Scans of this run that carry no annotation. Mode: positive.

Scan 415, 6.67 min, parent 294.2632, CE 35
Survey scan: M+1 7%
strong (>30%): 249.0996
weak (<5%): 252.9561 276.0327 276.8594

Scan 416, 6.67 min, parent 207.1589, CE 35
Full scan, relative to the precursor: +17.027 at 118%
strong (>30%): 132.9833 144.9613 150.9845
medium (5-30%): 88.9669 189.0979
weak (<5%): 107.1345 118.9877 136.9976 148.9415 161.0290 163.0165 165.8825 176.1546 179.0495

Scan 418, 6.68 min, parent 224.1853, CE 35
strong (>30%): 182.9456 207.0086
medium (5-30%): 200.8488 206.0580 208.2095
weak (<5%): 153.1029 165.0595 193.2001 196.1302 203.9601

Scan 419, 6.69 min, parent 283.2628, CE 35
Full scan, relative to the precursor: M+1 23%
strong (>30%): 133.0074 177.0020 265.2268
medium (5-30%): 89.0251 95.1214 109.1259 135.0640 149.1252 151.1290 162.9868 239.1235 240.9666 241.9035 255.0727

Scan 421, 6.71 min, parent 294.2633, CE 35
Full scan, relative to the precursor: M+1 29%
strong (>30%): 248.9557
weak (<5%): 172.9492 252.9171 276.2046

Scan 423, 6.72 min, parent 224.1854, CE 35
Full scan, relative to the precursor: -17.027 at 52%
strong (>30%): 182.8123 207.1041
medium (5-30%): 177.9547 200.8707 205.9234 208.1053
weak (<5%): 177.0162 179.0428 196.1279

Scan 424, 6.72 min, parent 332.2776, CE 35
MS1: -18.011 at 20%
strong (>30%): 287.0468 291.1034 313.8925
medium (5-30%): 197.2286 198.1642 215.1726 217.9551 226.9699 232.8020 255.0547 255.9139 268.9546 297.3040
weak (<5%): 292.0208

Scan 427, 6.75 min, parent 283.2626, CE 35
strong (>30%): 133.0675 176.9925 247.2566 265.2729
medium (5-30%): 89.0083 94.9824 109.1025 135.1284 165.1624 195.1514 213.1589 239.1668 241.1473 241.9663

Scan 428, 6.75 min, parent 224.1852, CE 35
strong (>30%): 182.8131 207.0608
medium (5-30%): 177.8790 200.8000 206.0757 208.0686
weak (<5%): 164.9039 180.1953 196.1361 210.0015

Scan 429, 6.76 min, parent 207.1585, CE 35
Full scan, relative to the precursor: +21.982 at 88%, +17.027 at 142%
strong (>30%): 133.0000 150.9616
medium (5-30%): 88.9868 145.0524 188.9659
weak (<5%): 100.8817 106.9769 118.9821 121.1036 147.1361 160.9799 176.1529 179.0953 191.0639

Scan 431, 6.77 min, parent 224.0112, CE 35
strong (>30%): 182.9324 207.1454
medium (5-30%): 153.1281 206.0153 208.0122
weak (<5%): 165.0880 178.0202 179.0411 179.9857 196.0503 200.8758 204.1402 205.0328 210.0911

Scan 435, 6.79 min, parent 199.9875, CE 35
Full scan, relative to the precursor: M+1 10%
strong (>30%): 158.8790
weak (<5%): 69.0409 97.0634 111.1058 181.9772 183.0517

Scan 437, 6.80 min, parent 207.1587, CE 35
strong (>30%): 132.9976 145.0233 150.9857
medium (5-30%): 88.9891 161.1009 188.9740
weak (<5%): 106.9898 119.0560 137.1317 147.0901 165.1614 165.9408 179.0823 191.9804

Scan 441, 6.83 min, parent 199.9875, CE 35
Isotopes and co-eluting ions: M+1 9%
strong (>30%): 158.8341
weak (<5%): 110.9503 182.0525 182.9520

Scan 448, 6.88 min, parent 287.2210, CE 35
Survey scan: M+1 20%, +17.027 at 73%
strong (>30%): 203.0635 224.8601 269.2239
medium (5-30%): 110.8824 159.1063 174.9942 199.0476 222.8387 229.2748 245.1917 245.9352 259.2012 268.3274 270.1096

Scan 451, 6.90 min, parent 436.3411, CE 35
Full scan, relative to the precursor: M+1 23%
strong (>30%): 390.9860
medium (5-30%): 390.3422
weak (<5%): 149.0243 278.9464 419.0897

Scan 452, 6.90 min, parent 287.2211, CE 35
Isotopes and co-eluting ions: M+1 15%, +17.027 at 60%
strong (>30%): 174.8906 202.9977 269.2981
medium (5-30%): 161.0830 163.0647 188.9176 199.2280 200.8649 224.9965 226.9949 241.0755 245.9883 259.2835 269.9884

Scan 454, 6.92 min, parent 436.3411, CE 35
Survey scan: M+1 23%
strong (>30%): 392.1404
medium (5-30%): 391.3887
weak (<5%): 149.0178 153.0606 239.0782 280.2117 283.1290 324.6921 346.8115 390.3267 393.8148 396.0871 396.9826 418.6771

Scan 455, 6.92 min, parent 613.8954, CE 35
strong (>30%): 374.2450 482.4002 509.4387 595.9609 596.7707
medium (5-30%): 572.8582

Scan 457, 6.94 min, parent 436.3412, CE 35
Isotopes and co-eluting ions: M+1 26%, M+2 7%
strong (>30%): 391.0249
medium (5-30%): 390.3260
weak (<5%): 148.9445 278.9362 363.7225 419.1091

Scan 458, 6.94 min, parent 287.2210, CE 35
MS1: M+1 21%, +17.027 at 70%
strong (>30%): 174.9113 187.0311 202.8721 269.3064
medium (5-30%): 125.0871 161.0831 163.0204 199.0352 217.1597 223.0615 224.8233 240.9124 245.1248 246.1215

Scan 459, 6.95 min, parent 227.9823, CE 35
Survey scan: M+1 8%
strong (>30%): 186.9012
medium (5-30%): 209.2240
weak (<5%): 182.0719 191.1291 193.0929 210.0826 211.0961

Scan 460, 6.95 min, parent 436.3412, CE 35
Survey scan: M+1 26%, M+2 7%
strong (>30%): 392.1548
medium (5-30%): 391.0769 395.8143
weak (<5%): 148.9478 149.9302 168.1297 259.8917 280.0801 374.3576 400.7239 419.2222 421.2271

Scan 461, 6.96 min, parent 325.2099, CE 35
strong (>30%): 268.1097 269.1570
weak (<5%): 212.1252 212.9812 280.1069 296.9062 307.1511

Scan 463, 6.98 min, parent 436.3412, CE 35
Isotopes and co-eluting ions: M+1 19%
strong (>30%): 390.9597
weak (<5%): 148.9341 278.8342 418.4588

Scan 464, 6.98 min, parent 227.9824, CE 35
strong (>30%): 186.8350
weak (<5%): 168.8336 181.9929 184.9990 193.0754 209.0100 209.9895 211.2239

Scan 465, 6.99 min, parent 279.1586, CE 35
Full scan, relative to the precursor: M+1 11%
strong (>30%): 204.8574
medium (5-30%): 148.9491 167.0429 232.9271 261.0571
weak (<5%): 120.9806 125.0163 163.2029 206.9389 223.0464 238.1694 243.2604 251.0328 261.8992

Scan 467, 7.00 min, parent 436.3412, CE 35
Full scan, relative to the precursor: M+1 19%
strong (>30%): 392.1418
medium (5-30%): 390.6609 391.3278
weak (<5%): 280.0741 370.1888 374.1384 378.4669 395.7342 409.1158 420.0062

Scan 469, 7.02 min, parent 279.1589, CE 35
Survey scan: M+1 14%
strong (>30%): 149.0374 204.9795
medium (5-30%): 167.1039 232.9814 237.9276 260.7233
weak (<5%): 161.0526 201.0017 220.1949 221.2437 223.1121 234.9717 243.2592 253.0602

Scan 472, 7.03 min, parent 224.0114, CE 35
strong (>30%): 182.9429 207.1343
medium (5-30%): 153.1274 206.1286 208.0236
weak (<5%): 103.0201 137.8449 140.0505 152.0084 165.1139 178.0832 180.0271 205.2261 208.9665

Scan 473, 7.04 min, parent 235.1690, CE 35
strong (>30%): 179.1399 193.8082
medium (5-30%): 189.1186 207.0033 217.1165
weak (<5%): 72.9214 134.9465 154.8056 159.0068 163.0665 165.0450 175.0971 191.0371 205.1124

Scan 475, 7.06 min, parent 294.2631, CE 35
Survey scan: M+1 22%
strong (>30%): 249.1183
weak (<5%): 172.8603 252.8911 266.0654 275.8408

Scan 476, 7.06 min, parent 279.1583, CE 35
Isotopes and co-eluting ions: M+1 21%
strong (>30%): 148.9914 204.9002
medium (5-30%): 167.0646 220.0755 221.0746 237.2534 261.1962
weak (<5%): 109.0654 120.9175 122.9807 196.9663 209.0341 232.9590 237.9230

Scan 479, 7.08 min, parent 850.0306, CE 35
strong (>30%): 752.7875 789.0159 811.7717 829.8538

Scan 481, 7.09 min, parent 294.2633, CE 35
strong (>30%): 249.0056
weak (<5%): 252.8206 253.8852 276.1291 276.9946

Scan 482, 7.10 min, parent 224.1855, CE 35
strong (>30%): 182.8493 207.0727
medium (5-30%): 177.8725 205.9924 208.0905
weak (<5%): 83.0072 136.0807 165.1089 180.0108 195.9948 209.2254 210.1861

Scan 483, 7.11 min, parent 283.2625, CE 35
strong (>30%): 133.0805 247.1867 265.1991
medium (5-30%): 88.9888 94.8756 109.0722 120.9573 135.0338 149.0080 163.0752 177.0778 195.0491 242.0793 266.9489

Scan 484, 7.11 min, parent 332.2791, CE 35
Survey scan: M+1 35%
strong (>30%): 290.9142 313.9828
medium (5-30%): 140.9286 251.1936 254.2483 256.1555 268.9962 274.3168 287.2344 304.2019 304.9802 311.0993 313.2453 314.8423

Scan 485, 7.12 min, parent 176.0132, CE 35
strong (>30%): 129.9072 135.0106 157.9212
medium (5-30%): 148.0091 152.8117 155.0122
weak (<5%): 87.9587 120.0130 134.0072 136.9480 145.0513 147.1047 159.0808 160.9100

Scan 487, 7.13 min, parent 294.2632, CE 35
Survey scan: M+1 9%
strong (>30%): 248.9619
weak (<5%): 172.9825 253.0227 276.0622

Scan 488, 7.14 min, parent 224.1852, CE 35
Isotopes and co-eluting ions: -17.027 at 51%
strong (>30%): 182.8932 207.1637
medium (5-30%): 178.0657 200.8577 206.1709 208.0371
weak (<5%): 152.8854 154.1481 165.1770 178.9828 179.9529 196.1714 204.2012 210.2674

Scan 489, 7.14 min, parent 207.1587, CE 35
strong (>30%): 132.9740 151.0592
medium (5-30%): 89.0125 144.9877 189.0806
weak (<5%): 100.9095 121.1319 123.1092 147.1234 149.0162 163.1050 165.0973 166.1072 178.9036

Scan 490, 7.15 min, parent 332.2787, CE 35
strong (>30%): 290.7998 313.7360
medium (5-30%): 124.8996 141.0561 148.1175 175.8314 244.1850 253.0432 253.9178 255.0742 269.2960 272.1978 291.9179 302.0302

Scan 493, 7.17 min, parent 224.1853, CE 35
strong (>30%): 182.8822 207.1135
medium (5-30%): 200.7991 206.1041 208.0257
weak (<5%): 118.8691 121.9280 150.0236 164.7936 177.8230 179.0666 196.0160 209.9090

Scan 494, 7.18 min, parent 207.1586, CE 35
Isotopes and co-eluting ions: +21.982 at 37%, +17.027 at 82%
strong (>30%): 133.0555 145.0028 151.0620
medium (5-30%): 88.8901 160.9410 189.1034
weak (<5%): 119.0491 137.1317 163.0329 165.2059 166.0449 176.0375 178.9637 189.9085

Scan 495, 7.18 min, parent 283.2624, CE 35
strong (>30%): 133.0367 177.0078 247.2874 265.1958
medium (5-30%): 89.0241 95.0515 109.0184 135.0073 149.0587 191.0156 195.1207 213.2583 241.2724 267.0366

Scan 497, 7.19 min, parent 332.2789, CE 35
strong (>30%): 254.1161 290.9629 313.6613
medium (5-30%): 190.0893 213.2260 213.8398 255.8728 269.2460 277.7766 285.8939 286.8590 291.9766 304.1735 315.2954

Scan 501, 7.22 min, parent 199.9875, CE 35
strong (>30%): 158.9233
weak (<5%): 69.0119 82.9354 83.9244 86.0862 96.0746 97.8907 111.0375 111.9685 182.0307 183.0148

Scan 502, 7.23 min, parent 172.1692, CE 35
strong (>30%): 130.9147 153.9879
medium (5-30%): 155.0399
weak (<5%): 88.0396 89.0290 89.9877 112.0426 113.0532 115.9886 121.0806 125.9668 129.1132 136.1210 144.0787

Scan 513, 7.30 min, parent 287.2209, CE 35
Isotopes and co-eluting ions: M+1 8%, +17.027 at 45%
strong (>30%): 174.9527 203.1479 269.2283
medium (5-30%): 119.1158 124.9449 183.1019 188.9326 199.0335 225.0933 227.9238 240.9865 259.1111 268.1985 270.2751

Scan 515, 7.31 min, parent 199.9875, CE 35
strong (>30%): 158.8482
weak (<5%): 97.0190 97.9967 108.0839 111.0201 112.0675 122.0610 176.9744 181.1050 182.1250 183.1168

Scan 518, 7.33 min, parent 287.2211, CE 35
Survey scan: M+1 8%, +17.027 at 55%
strong (>30%): 175.0616 203.0310 225.0741 268.9246
medium (5-30%): 124.9693 162.9248 177.1524 189.1314 222.8105 228.0427 241.0400 245.1675 245.9293 259.2331

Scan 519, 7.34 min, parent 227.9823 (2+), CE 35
strong (>30%): 186.8528
medium (5-30%): 209.2124
weak (<5%): 135.1552 169.0596 181.9447 191.1645 193.1760 199.9566 204.8074 210.0747 210.9892

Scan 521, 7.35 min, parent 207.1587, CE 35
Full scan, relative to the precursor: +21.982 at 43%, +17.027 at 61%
strong (>30%): 132.9676 145.0349 151.0687
medium (5-30%): 88.9725 160.8762 189.0735
weak (<5%): 106.9593 119.0363 123.0159 147.0038 149.0853 165.0947 165.8657 178.9639

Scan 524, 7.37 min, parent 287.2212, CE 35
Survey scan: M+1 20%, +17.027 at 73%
strong (>30%): 174.9594 224.9714 269.2209
medium (5-30%): 111.0944 125.0452 145.1120 159.0690 161.0928 203.1252 223.0175 230.9909 241.0043 270.2451 271.1871

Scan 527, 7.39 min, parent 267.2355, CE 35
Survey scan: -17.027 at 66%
strong (>30%): 235.0630 239.1105 249.0801 250.0198
medium (5-30%): 95.0626 123.1507 132.8382 150.9475 169.0814 209.0791 225.2454 226.0039 231.1880 250.8047

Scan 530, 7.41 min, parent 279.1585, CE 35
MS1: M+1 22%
strong (>30%): 204.7832
medium (5-30%): 148.9564 166.8533 221.2346 261.0884
weak (<5%): 94.9325 182.9241 193.0201 201.1786 219.0643 234.9961 237.0564 238.0926 250.9854

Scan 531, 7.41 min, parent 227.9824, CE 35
strong (>30%): 186.9473
weak (<5%): 109.0648 168.9520 175.1164 182.0066 191.1377 192.1514 193.1598 199.2042 200.2289 209.0754 209.9635 211.1101

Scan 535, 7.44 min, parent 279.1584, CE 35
strong (>30%): 149.0407 204.8485
medium (5-30%): 261.1420
weak (<5%): 109.1216 135.1203 136.9528 166.8958 199.1717 201.0566 209.1939 221.1445 233.0989 243.2017 250.8167

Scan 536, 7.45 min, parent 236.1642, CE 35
strong (>30%): 166.0085
medium (5-30%): 151.0306
weak (<5%): 179.0975 180.1131 194.9853 217.9566 221.2155

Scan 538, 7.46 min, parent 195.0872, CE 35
strong (>30%): 137.9456
medium (5-30%): 88.9616 133.0481 149.0834 151.1008 176.9818
weak (<5%): 107.0176 110.0394 125.0465 134.9633 139.1489 152.9223 153.8989 166.8839

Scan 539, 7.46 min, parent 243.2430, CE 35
strong (>30%): 198.2103 201.8359 225.0444
medium (5-30%): 145.1528 152.9408 182.8624 197.2178 199.1478 199.9046 201.0925 226.0579 226.8515 227.9016
weak (<5%): 141.9815

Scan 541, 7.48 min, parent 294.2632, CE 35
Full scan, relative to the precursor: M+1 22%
strong (>30%): 249.0961
weak (<5%): 173.1313 231.1633 252.9165 267.1483 275.9280

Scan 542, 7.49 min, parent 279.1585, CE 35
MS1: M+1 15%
strong (>30%): 148.9466 204.9527
medium (5-30%): 166.9259 204.2477 234.9944 237.2866 261.1982
weak (<5%): 201.1158 207.0559 219.2153 222.8683 233.2332 237.9990 251.3005

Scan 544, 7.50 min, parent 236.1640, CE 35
strong (>30%): 166.0173
medium (5-30%): 151.0435
weak (<5%): 179.0755 180.1625 194.9270 218.1091 221.1462

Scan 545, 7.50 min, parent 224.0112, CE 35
strong (>30%): 182.8480 207.0590
medium (5-30%): 153.0042 178.0525 200.8489 206.2432 208.0877
weak (<5%): 138.0460 150.0184 152.0019 164.9291 195.0959 196.1357 205.1301

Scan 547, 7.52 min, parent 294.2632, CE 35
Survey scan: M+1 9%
strong (>30%): 249.1092
weak (<5%): 173.1759 252.7700 276.0222 277.1730

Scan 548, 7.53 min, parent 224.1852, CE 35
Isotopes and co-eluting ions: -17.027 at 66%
strong (>30%): 182.9056 207.0539
medium (5-30%): 178.1456 208.0616
weak (<5%): 145.9198 164.9709 179.1066 180.0275 196.2295 200.9332 203.1713 205.9881

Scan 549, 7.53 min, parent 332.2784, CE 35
strong (>30%): 197.8495 261.9575 268.8401 290.2666 290.9890 309.9642 314.3476
medium (5-30%): 106.0483 220.0780 243.8618 250.8584 252.9682 254.0489 328.2455

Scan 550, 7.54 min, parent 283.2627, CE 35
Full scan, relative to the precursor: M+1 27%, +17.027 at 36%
strong (>30%): 133.0138 176.9823 247.2802 265.1821
medium (5-30%): 89.0109 95.0247 109.0783 135.0265 149.1148 163.1421 165.1713 241.1223 242.0914 255.0715

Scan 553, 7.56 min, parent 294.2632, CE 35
strong (>30%): 249.0249
weak (<5%): 252.9580 275.9717

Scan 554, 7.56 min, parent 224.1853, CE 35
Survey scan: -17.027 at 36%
strong (>30%): 182.9119 207.1040
medium (5-30%): 177.8984 206.0155 208.1522
weak (<5%): 153.1867 164.1594 165.1957 196.0357 200.8319 204.1153

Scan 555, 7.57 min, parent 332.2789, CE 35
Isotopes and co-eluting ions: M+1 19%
strong (>30%): 269.2368 287.0898 290.7831 313.7850
medium (5-30%): 197.2302 215.2759 251.1073 253.9541 256.1148 272.9058 286.0269 296.2524 314.7441 316.8896

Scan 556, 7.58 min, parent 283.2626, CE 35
strong (>30%): 132.9400 177.0509 247.2602 265.1222
medium (5-30%): 89.0130 94.9337 97.0539 109.0241 120.9620 135.0509 148.9847 163.1182 195.1258 213.0436

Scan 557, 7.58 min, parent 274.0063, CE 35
strong (>30%): 162.9484 177.0904 217.2260 232.1065 232.9143 256.1317
medium (5-30%): 99.0465 228.1137 229.2662 238.1317 238.8164 245.2065 255.0531 256.9822

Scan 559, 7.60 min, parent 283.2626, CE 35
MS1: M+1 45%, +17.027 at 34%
strong (>30%): 133.0553 177.0674 247.2551 265.2542
medium (5-30%): 88.9907 95.0978 107.0392 109.0807 135.0820 149.1504 151.1701 239.1602 241.0924 266.9419

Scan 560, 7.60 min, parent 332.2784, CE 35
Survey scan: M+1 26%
strong (>30%): 313.7828
medium (5-30%): 140.9301 181.1425 197.9462 205.0232 236.0760 269.0218 287.1542 288.0047 291.0963 296.0051 317.1608
weak (<5%): 171.1030 213.1908

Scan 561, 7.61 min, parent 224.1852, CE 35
strong (>30%): 182.8935 207.0468
medium (5-30%): 178.0098 206.0566 208.1017
weak (<5%): 165.0562 177.1022 179.9219 194.0410 196.1427 209.9287

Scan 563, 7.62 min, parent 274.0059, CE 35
strong (>30%): 149.1263 159.1467 228.0665 232.8717 255.1939 256.0786 257.1539
medium (5-30%): 81.1090 86.0377 96.8816 109.0442 202.9951 215.0358 215.9792

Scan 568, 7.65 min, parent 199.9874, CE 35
strong (>30%): 158.8677
weak (<5%): 82.0146 82.9110 108.0381 110.8755 112.0584 164.1214 176.8361 182.0762 183.0403

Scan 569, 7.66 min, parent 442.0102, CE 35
strong (>30%): 315.6722 361.9483 400.9348 423.2912 432.7822
medium (5-30%): 176.0106 237.2148 257.1813 282.8042 346.0096 379.4113 395.8226 424.3464 425.1431

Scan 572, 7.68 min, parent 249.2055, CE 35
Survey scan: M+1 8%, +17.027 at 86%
strong (>30%): 114.8451 173.0839
medium (5-30%): 100.9232 117.0017 174.8727 230.9901
weak (<5%): 123.0176 132.8925 176.9565 190.9046 193.0639 202.9330 205.0334 232.2379

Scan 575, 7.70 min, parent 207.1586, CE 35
strong (>30%): 132.9748 151.0489
medium (5-30%): 88.9103 145.0769 165.9521 189.0692
weak (<5%): 101.0996 106.9720 118.9608 161.1307 165.0845 176.0642 177.0447 179.0086

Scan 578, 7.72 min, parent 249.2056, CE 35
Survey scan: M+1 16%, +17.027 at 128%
strong (>30%): 172.9897
medium (5-30%): 114.8882 116.9792 174.9676 231.1177
weak (<5%): 100.9228 159.0062 160.9077 190.8008 193.1338 203.0020 221.0038

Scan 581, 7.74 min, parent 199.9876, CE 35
strong (>30%): 158.8469
weak (<5%): 70.0973 82.9153 84.0054 97.0100 111.0875 121.0213 181.0115 181.9374 183.0724

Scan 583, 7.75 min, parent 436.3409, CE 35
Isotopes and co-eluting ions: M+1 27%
strong (>30%): 391.1579
medium (5-30%): 149.0077 390.4645
weak (<5%): 278.9221 418.9067

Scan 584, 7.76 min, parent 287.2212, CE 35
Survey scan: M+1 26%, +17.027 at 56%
strong (>30%): 124.8901 174.9624 187.0589 198.9117 202.9074 222.9835 225.0149 241.0293 245.9216 259.1835 269.2012
medium (5-30%): 163.0379 231.0692 245.1002

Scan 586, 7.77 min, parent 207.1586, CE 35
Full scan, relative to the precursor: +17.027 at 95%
strong (>30%): 133.0061 145.0001 151.0403
medium (5-30%): 89.0634 189.0946
weak (<5%): 107.0350 123.0648 147.0476 149.1320 161.0207 165.0548 165.9376 175.9546 178.9616

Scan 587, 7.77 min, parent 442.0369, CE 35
strong (>30%): 383.3667 395.4633 396.0893 401.0612 423.1290 424.3429 425.2428
medium (5-30%): 156.9942 208.8765 253.1658 253.8766 270.7754 281.9410 401.8498

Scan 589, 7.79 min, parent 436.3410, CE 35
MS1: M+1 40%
strong (>30%): 390.9699
weak (<5%): 148.9479 279.0277

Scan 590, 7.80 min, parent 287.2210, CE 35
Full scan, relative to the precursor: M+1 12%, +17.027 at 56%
strong (>30%): 124.9848 174.9788 182.9990 186.7842 189.0229 199.0959 200.9949 203.1217 222.8874 224.8764 229.1313 241.1686 250.9388 259.1825

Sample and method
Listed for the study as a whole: Petroselinum crispum, blank sample
MS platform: LTQ-FT (Thermo Fisher Scientific)
Run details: organism: Petroselinum crispum; cultivar: Paramount; tissue: shoot; treatment: greenhouse grown
Dataset: LC-MS analysis of parsley
Accession: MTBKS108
